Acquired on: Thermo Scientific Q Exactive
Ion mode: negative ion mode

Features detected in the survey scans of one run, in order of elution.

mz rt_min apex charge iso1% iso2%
236.799 1.45 6.2e4 - - -
177.860 1.45 5.6e4 - - -
319.176 1.45 5.5e4 - - -
545.068 1.45 5.3e4 - - -
206.057 1.45 5.1e4 - - -
174.861 1.45 4.5e4 - - -
229.072 1.45 4.3e4 - - -
215.967 1.45 4.2e4 - - -
468.217 1.45 3.7e4 - - -
130.996 1.46 3.1e5 - - -
447.044 1.46 2.7e5 1 21 68
543.070 1.46 1.8e5 - - -
152.937 1.46 1.4e5 - - -
428.186 1.46 9.5e4 - - -
176.981 1.46 9.3e4 - - -
210.931 1.46 7.8e4 - - -
226.996 1.46 5.8e4 - - -
154.881 1.46 5.5e4 - - -
216.985 1.46 4.4e4 - - -
185.155 1.46 4.3e4 - - -
150.887 1.47 1.4e5 - - -
168.914 1.47 1.3e5 - - -
188.035 1.47 1.1e5 - - -
332.916 1.47 8.6e4 - - -
125.061 1.47 6.0e4 - - -
312.908 1.47 5.7e4 - - -
173.004 1.47 5.3e4 - - -
253.941 1.47 3.8e4 - - -
248.973 1.48 8.4e4 - - -
159.030 1.48 4.6e4 - - -
122.061 1.48 4.4e4 - - -
154.934 1.49 9.7e4 - - -
208.845 1.49 5.9e4 - - -
227.997 1.49 5.5e4 - - -
117.976 1.49 3.6e4 - - -
139.015 1.49 3.3e4 - - -
252.941 1.50 2.4e5 - - -
129.893 1.50 9.8e4 - - -
194.906 1.50 9.0e4 - - -
317.059 1.50 4.9e4 - - -
356.915 1.50 3.9e4 - - -
132.886 1.51 2.6e5 - - -
71.013 1.52 2.3e5 - - -
330.919 1.52 2.1e5 - - -
258.921 1.52 9.0e4 - - -
170.911 1.52 8.7e4 - - -
148.864 1.52 6.3e4 - - -
155.035 1.52 4.0e4 - - -
251.945 1.53 6.7e4 - - -
276.931 1.53 6.3e4 - - -
99.020 1.53 4.0e4 - - -
153.017 1.53 3.9e4 - - -
165.056 1.53 3.7e4 - - -
196.073 1.53 3.2e4 - - -
197.958 1.54 1.6e5 - - -
329.922 1.54 4.9e4 - - -
157.872 1.54 3.7e4 - - -
140.994 1.55 5.8e4 - - -
99.009 1.56 9.6e4 - - -
254.938 1.56 9.0e4 - - -
159.056 1.56 3.2e4 - - -
115.921 1.57 7.6e4 - - -
199.954 1.57 6.0e4 - - -
172.958 1.57 4.0e4 - - -
227.129 1.57 3.2e4 - - -
146.867 1.58 2.0e5 - - -
144.870 1.59 1.9e5 - - -
514.284 1.59 8.0e4 - - -
304.236 1.59 3.8e4 - - -
179.842 1.59 3.6e4 - - -
130.944 1.59 3.6e4 - - -
102.056 1.59 3.1e4 - - -
406.167 1.60 3.0e5 1 26 -
169.017 1.60 5.7e4 - - -
250.027 1.60 4.0e4 - - -
253.827 1.60 3.4e4 - - -
554.346 1.60 3.4e4 - - -
269.838 1.60 3.3e4 - - -
247.898 1.60 3.2e4 - - -
248.997 1.61 1.7e5 - - -
200.951 1.63 5.0e4 - - -
110.899 1.64 4.5e4 - - -
134.945 1.64 3.2e4 - - -
212.970 1.65 5.2e4 - - -
140.963 1.69 1.5e5 - - -
216.981 1.75 1.4e5 - - -
140.964 1.75 1.1e5 - - -
141.071 1.75 1.1e5 - - -
231.077 1.76 1.1e5 - - -
197.720 1.76 3.5e4 - - -
141.071 1.78 1.0e5 - - -
197.897 1.78 3.4e4 - - -
129.006 1.79 5.4e4 - - -
106.041 1.81 9.9e4 - - -
219.845 1.81 8.9e4 - - -
82.030 1.81 7.4e4 - - -
258.819 1.82 3.1e4 - - -
259.816 1.83 1.9e5 - - -
221.842 1.83 5.2e4 - - -
156.963 1.84 2.3e5 - - -
